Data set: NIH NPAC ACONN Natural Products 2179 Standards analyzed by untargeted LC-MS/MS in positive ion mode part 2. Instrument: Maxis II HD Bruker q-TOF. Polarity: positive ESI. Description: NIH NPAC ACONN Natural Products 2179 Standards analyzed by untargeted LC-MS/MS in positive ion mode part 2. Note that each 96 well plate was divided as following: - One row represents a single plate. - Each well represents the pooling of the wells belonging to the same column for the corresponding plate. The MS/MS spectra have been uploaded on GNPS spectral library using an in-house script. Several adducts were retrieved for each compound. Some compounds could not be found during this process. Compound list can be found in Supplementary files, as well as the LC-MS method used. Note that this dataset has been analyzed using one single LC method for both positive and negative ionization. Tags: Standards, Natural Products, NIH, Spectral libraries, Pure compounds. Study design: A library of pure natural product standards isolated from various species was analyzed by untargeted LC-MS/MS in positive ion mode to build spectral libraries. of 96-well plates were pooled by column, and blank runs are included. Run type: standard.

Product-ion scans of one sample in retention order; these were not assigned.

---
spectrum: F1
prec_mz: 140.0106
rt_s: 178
mz_array: [78.995, 97.005, 99.003, 106.959, 110.010, 119.014, 122.949, 122.989, 123.993, 124.968]
intensity_array: [39, 55, 100, 18, 31, 20, 20, 19, 17, 65]

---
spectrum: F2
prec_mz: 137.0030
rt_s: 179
mz_array: [77.987, 86.003, 86.993, 87.996, 95.010, 95.998, 104.014, 105.003, 116.006, 125.013]
intensity_array: [30, 10, 56, 13, 100, 68, 49, 6, 18, 8]

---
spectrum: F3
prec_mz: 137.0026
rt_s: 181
mz_array: [77.988, 86.004, 86.992, 95.010, 95.999, 96.993, 104.015, 105.002, 116.006, 125.011]
intensity_array: [21, 20, 67, 89, 100, 9, 54, 7, 24, 12]

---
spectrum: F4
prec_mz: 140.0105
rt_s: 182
mz_array: [80.991, 87.997, 97.008, 98.006, 99.003, 101.005, 119.014, 121.961, 124.959, 125.001]
intensity_array: [40, 14, 100, 13, 98, 17, 31, 13, 19, 24]

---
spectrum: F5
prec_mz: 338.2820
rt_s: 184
mz_array: [116.071, 125.108, 142.086, 149.057, 154.134, 166.135, 197.974, 226.157, 227.157, 338.279]
intensity_array: [12, 7, 7, 5, 10, 9, 11, 47, 5, 100]

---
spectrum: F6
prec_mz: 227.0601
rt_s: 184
mz_array: [95.009, 104.012, 107.087, 123.080, 134.980, 135.117, 152.988, 163.115, 171.000, 212.992]
intensity_array: [20, 26, 100, 20, 85, 54, 35, 61, 18, 32]

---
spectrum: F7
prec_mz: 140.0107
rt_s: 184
mz_array: [78.994, 80.993, 90.989, 97.007, 98.003, 99.003, 101.998, 108.998, 110.007, 124.965]
intensity_array: [20, 27, 15, 100, 15, 90, 20, 24, 26, 42]

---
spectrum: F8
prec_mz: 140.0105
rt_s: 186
mz_array: [76.948, 87.999, 90.985, 95.963, 97.006, 99.004, 101.991, 125.957, 125.974, 129.972]
intensity_array: [20, 19, 27, 15, 100, 53, 20, 22, 18, 17]

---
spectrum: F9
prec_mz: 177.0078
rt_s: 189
mz_array: [86.003, 86.992, 95.009, 96.005, 104.014, 116.006, 117.003, 118.001, 125.011, 126.009]
intensity_array: [40, 14, 100, 25, 45, 23, 14, 15, 16, 14]

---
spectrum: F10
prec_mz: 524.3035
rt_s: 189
mz_array: [73.028, 162.094, 175.098, 199.148, 356.235, 374.248, 375.254, 392.261, 393.261, 524.303]
intensity_array: [6, 5, 5, 4, 4, 26, 16, 28, 12, 100]

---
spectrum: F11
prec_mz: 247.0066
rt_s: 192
mz_array: [125.002, 143.014, 143.983, 153.894, 159.008, 168.918, 168.994, 171.906, 186.928, 187.003]
intensity_array: [23, 38, 24, 43, 100, 34, 24, 62, 91, 51]

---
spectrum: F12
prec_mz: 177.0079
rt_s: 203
mz_array: [86.003, 86.994, 95.009, 96.006, 104.015, 105.014, 116.007, 117.003, 118.001, 147.005]
intensity_array: [34, 14, 100, 36, 55, 21, 23, 21, 16, 10]

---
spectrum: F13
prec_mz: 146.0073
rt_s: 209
mz_array: [70.943, 77.986, 86.992, 90.948, 95.008, 95.998, 100.936, 107.990, 121.918, 134.921]
intensity_array: [29, 30, 60, 48, 100, 49, 29, 34, 31, 58]

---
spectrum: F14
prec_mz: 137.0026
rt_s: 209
mz_array: [76.998, 77.988, 80.012, 86.003, 86.992, 87.997, 95.010, 95.999, 104.015, 116.006]
intensity_array: [17, 45, 15, 33, 54, 13, 100, 71, 43, 16]

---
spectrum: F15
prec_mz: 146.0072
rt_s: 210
mz_array: [72.937, 87.996, 95.009, 95.998, 104.013, 116.007, 116.909, 123.990, 125.012, 135.910]
intensity_array: [81, 59, 100, 95, 59, 88, 79, 34, 100, 53]

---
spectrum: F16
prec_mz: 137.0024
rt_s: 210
mz_array: [76.998, 77.987, 86.004, 86.993, 95.009, 96.000, 96.998, 104.015, 116.004, 125.012]
intensity_array: [13, 25, 25, 100, 96, 77, 11, 69, 16, 21]

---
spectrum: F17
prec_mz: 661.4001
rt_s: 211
mz_array: [149.099, 433.316, 435.321, 451.328, 452.331, 453.344, 494.360, 512.373, 585.382, 644.424]
intensity_array: [58, 89, 80, 53, 51, 86, 55, 53, 58, 100]

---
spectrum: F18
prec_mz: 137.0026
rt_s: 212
mz_array: [77.001, 77.988, 86.002, 86.992, 95.010, 95.998, 97.003, 104.015, 116.007, 125.011]
intensity_array: [4, 36, 36, 43, 100, 63, 5, 47, 10, 5]

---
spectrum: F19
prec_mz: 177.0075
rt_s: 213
mz_array: [86.004, 95.009, 96.006, 97.002, 104.015, 105.013, 116.006, 117.003, 125.012, 138.005]
intensity_array: [24, 100, 34, 9, 64, 10, 14, 26, 15, 8]

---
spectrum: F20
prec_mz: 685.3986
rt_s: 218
mz_array: [97.028, 115.039, 157.051, 161.137, 175.061, 493.296, 494.299, 625.375, 627.393, 685.398]
intensity_array: [27, 41, 23, 16, 28, 100, 29, 62, 35, 67]

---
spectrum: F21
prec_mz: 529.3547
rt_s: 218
mz_array: [93.070, 121.103, 147.120, 229.196, 361.257, 397.272, 451.318, 452.327, 511.338, 512.343]
intensity_array: [16, 18, 16, 21, 15, 24, 100, 34, 28, 24]

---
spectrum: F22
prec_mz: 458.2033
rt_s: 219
mz_array: [98.976, 116.988, 195.001, 225.101, 363.665, 371.181, 410.193, 419.198, 419.697, 420.200]
intensity_array: [41, 23, 26, 22, 35, 23, 68, 100, 40, 33]

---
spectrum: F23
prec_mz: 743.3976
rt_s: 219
mz_array: [695.344, 696.343, 697.353, 710.365, 711.355, 725.387, 726.401, 727.407, 728.412, 743.404]
intensity_array: [30, 14, 4, 16, 4, 32, 7, 22, 5, 100]

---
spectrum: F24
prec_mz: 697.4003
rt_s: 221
mz_array: [109.104, 159.118, 273.187, 275.198, 433.318, 451.327, 452.326, 469.331, 470.337, 487.337]
intensity_array: [23, 28, 25, 22, 31, 100, 27, 91, 30, 67]

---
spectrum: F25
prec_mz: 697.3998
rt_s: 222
mz_array: [273.185, 379.265, 397.273, 433.310, 451.322, 452.325, 469.333, 470.336, 487.343, 488.347]
intensity_array: [19, 6, 6, 12, 63, 15, 100, 23, 75, 20]

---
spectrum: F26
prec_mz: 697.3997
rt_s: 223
mz_array: [125.097, 273.185, 379.263, 433.311, 451.322, 452.324, 469.333, 470.337, 487.344, 488.348]
intensity_array: [7, 26, 7, 20, 67, 16, 100, 21, 72, 16]

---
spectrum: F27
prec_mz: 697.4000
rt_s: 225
mz_array: [121.101, 159.118, 273.185, 433.313, 451.321, 452.329, 469.333, 470.339, 487.342, 488.350]
intensity_array: [8, 9, 30, 22, 65, 19, 100, 30, 74, 13]

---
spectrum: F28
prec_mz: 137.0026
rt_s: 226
mz_array: [71.009, 77.987, 86.003, 86.914, 86.994, 87.998, 95.009, 96.000, 101.915, 104.015]
intensity_array: [11, 35, 28, 10, 82, 18, 100, 99, 8, 37]

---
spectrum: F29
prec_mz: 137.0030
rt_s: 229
mz_array: [77.000, 77.988, 86.002, 86.992, 95.009, 95.999, 99.006, 102.959, 104.015, 116.996]
intensity_array: [7, 20, 18, 99, 100, 90, 6, 4, 53, 5]

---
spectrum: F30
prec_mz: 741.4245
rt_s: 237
mz_array: [161.132, 187.149, 239.178, 435.326, 436.327, 453.337, 454.341, 471.356, 585.382, 586.385]
intensity_array: [8, 12, 12, 57, 13, 100, 24, 11, 30, 14]

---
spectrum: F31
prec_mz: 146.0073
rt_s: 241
mz_array: [86.970, 86.991, 90.949, 95.011, 95.999, 100.984, 104.016, 117.070, 120.001, 134.920]
intensity_array: [21, 58, 15, 65, 74, 18, 100, 13, 14, 35]

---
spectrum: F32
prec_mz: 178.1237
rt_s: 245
mz_array: [78.984, 87.996, 91.055, 95.004, 97.003, 101.005, 104.006, 116.886, 119.051, 178.127]
intensity_array: [7, 17, 100, 9, 8, 12, 8, 8, 45, 54]

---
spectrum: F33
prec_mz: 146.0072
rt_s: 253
mz_array: [71.009, 95.011, 95.994, 106.964, 108.953, 116.909, 123.970]
intensity_array: [36, 100, 88, 42, 20, 32, 35]

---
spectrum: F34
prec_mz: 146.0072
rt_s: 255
mz_array: [74.962, 76.997, 86.004, 87.926, 88.966, 91.057, 95.008, 96.000, 116.003, 134.922]
intensity_array: [82, 100, 42, 41, 27, 48, 96, 42, 43, 26]

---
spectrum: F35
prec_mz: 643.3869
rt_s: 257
mz_array: [115.040, 157.051, 175.060, 199.152, 209.138, 235.128, 433.315, 451.321, 453.332, 625.371]
intensity_array: [84, 39, 88, 45, 32, 31, 71, 100, 43, 67]

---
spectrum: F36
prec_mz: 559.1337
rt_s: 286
mz_array: [195.042, 211.119, 286.036, 296.291, 301.043, 358.098, 377.063, 451.986, 515.329, 559.135]
intensity_array: [6, 6, 5, 5, 5, 6, 8, 6, 5, 100]

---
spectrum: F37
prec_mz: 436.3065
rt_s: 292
mz_array: [79.018, 160.974, 207.137, 208.140, 216.997, 227.219, 252.159, 280.872, 370.838, 389.186]
intensity_array: [7, 9, 23, 8, 12, 13, 100, 20, 8, 11]

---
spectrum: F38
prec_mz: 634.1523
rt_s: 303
mz_array: [228.042, 241.144, 249.008, 300.058, 301.061, 303.054, 343.208, 357.072, 420.792, 634.153]
intensity_array: [2, 2, 2, 2, 3, 2, 1, 2, 2, 100]

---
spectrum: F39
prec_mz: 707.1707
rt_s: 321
mz_array: [73.047, 190.904, 225.043, 227.036, 299.068, 301.057, 357.064, 358.065, 373.111, 707.173]
intensity_array: [1, 1, 1, 1, 2, 1, 1, 1, 1, 100]

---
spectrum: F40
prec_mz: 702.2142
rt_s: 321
mz_array: [91.057, 167.056, 223.065, 225.043, 285.011, 299.062, 355.070, 359.028, 371.102, 429.087]
intensity_array: [29, 28, 34, 86, 65, 100, 89, 43, 52, 37]

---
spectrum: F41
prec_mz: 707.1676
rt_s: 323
mz_array: [225.062, 226.981, 242.856, 292.261, 358.082, 371.141, 371.169, 373.148, 538.392, 707.174]
intensity_array: [5, 4, 4, 4, 6, 4, 4, 4, 4, 100]

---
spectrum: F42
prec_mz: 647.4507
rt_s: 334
mz_array: [131.069, 227.885, 405.190, 406.186, 423.197, 517.320, 535.255, 535.327, 536.328, 647.452]
intensity_array: [1, 1, 2, 1, 4, 2, 1, 13, 2, 100]

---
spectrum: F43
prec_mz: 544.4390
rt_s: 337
mz_array: [84.081, 147.117, 149.097, 206.156, 282.317, 283.319, 298.311, 299.313, 500.446, 544.440]
intensity_array: [4, 4, 4, 4, 100, 22, 58, 9, 11, 73]

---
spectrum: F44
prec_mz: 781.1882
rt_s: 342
mz_array: [91.057, 107.967, 226.043, 283.034, 285.009, 300.060, 357.069, 430.091, 446.905, 781.190]
intensity_array: [3, 2, 2, 2, 2, 3, 3, 2, 2, 100]

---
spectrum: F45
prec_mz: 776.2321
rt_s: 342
mz_array: [91.057, 223.065, 225.044, 285.009, 299.062, 355.070, 356.070, 359.028, 371.101, 429.087]
intensity_array: [31, 27, 61, 56, 100, 90, 22, 27, 59, 26]

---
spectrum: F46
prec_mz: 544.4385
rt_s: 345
mz_array: [147.118, 161.097, 177.128, 219.138, 282.316, 283.316, 298.313, 500.450, 501.449, 544.438]
intensity_array: [3, 2, 6, 5, 71, 6, 7, 26, 8, 100]

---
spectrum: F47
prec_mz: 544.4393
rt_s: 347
mz_array: [149.134, 157.100, 175.115, 176.118, 282.317, 283.320, 298.311, 500.449, 501.449, 544.440]
intensity_array: [6, 4, 5, 5, 87, 15, 8, 32, 13, 100]

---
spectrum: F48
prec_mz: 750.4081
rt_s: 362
mz_array: [331.150, 333.070, 693.351, 694.356, 695.356, 709.383, 710.388, 711.383, 712.387]
intensity_array: [3, 5, 15, 6, 6, 100, 45, 35, 4]

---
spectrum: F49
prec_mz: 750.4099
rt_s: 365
mz_array: [331.144, 387.209, 693.352, 694.353, 695.349, 709.384, 710.386, 711.383, 712.377]
intensity_array: [4, 5, 15, 5, 4, 100, 36, 26, 3]

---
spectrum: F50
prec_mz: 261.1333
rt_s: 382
mz_array: [109.068, 145.067, 147.082, 152.982, 154.940, 163.061, 170.994, 180.988, 194.013, 261.131]
intensity_array: [4, 4, 4, 5, 4, 4, 10, 4, 6, 100]

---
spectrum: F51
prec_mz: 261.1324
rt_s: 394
mz_array: [132.060, 164.107, 170.997, 213.877, 220.871, 221.162, 228.898, 238.883, 245.157, 261.131]
intensity_array: [6, 6, 6, 5, 5, 6, 12, 7, 4, 100]

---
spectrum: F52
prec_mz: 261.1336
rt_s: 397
mz_array: [74.933, 93.072, 109.100, 133.067, 147.080, 154.947, 172.993, 202.872, 238.863, 261.131]
intensity_array: [5, 5, 5, 6, 8, 11, 4, 5, 6, 100]

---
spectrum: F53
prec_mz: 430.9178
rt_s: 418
mz_array: [90.977, 158.965, 161.094, 178.125, 226.952, 231.912, 231.946, 294.944, 310.280, 343.138]
intensity_array: [82, 100, 5, 5, 71, 6, 7, 5, 5, 5]

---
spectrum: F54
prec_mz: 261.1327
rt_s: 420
mz_array: [103.055, 107.051, 107.084, 116.970, 129.072, 133.102, 162.935, 170.995, 238.881, 261.133]
intensity_array: [7, 11, 7, 7, 5, 5, 8, 15, 8, 100]

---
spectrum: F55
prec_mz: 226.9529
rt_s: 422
mz_array: [90.977, 96.960, 116.970, 119.974, 158.964, 168.989, 169.075, 176.958, 186.091, 203.947]
intensity_array: [100, 8, 10, 18, 15, 6, 11, 5, 7, 8]

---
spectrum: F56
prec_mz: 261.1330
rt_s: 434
mz_array: [81.069, 94.939, 128.968, 133.064, 154.948, 156.969, 194.009, 230.883, 238.864, 261.133]
intensity_array: [7, 8, 7, 11, 15, 6, 16, 6, 12, 100]

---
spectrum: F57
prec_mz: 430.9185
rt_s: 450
mz_array: [90.977, 93.063, 116.144, 147.009, 158.965, 159.972, 160.037, 200.067, 226.952, 296.132]
intensity_array: [81, 8, 6, 6, 100, 6, 5, 6, 95, 4]

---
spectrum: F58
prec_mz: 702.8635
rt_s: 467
mz_array: [90.977, 158.965, 226.952, 294.940, 362.929, 430.915, 498.901]
intensity_array: [34, 45, 100, 9, 33, 35, 4]

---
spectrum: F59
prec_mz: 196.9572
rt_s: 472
mz_array: [79.018, 85.945, 101.950, 119.929, 134.958, 150.953, 152.966, 155.976, 156.979, 172.959]
intensity_array: [11, 11, 21, 11, 100, 17, 48, 13, 24, 12]

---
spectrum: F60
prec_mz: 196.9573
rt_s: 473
mz_array: [72.938, 79.023, 103.956, 115.032, 121.911, 126.960, 134.958, 152.966, 154.949, 173.978]
intensity_array: [15, 24, 25, 15, 17, 18, 100, 61, 16, 15]
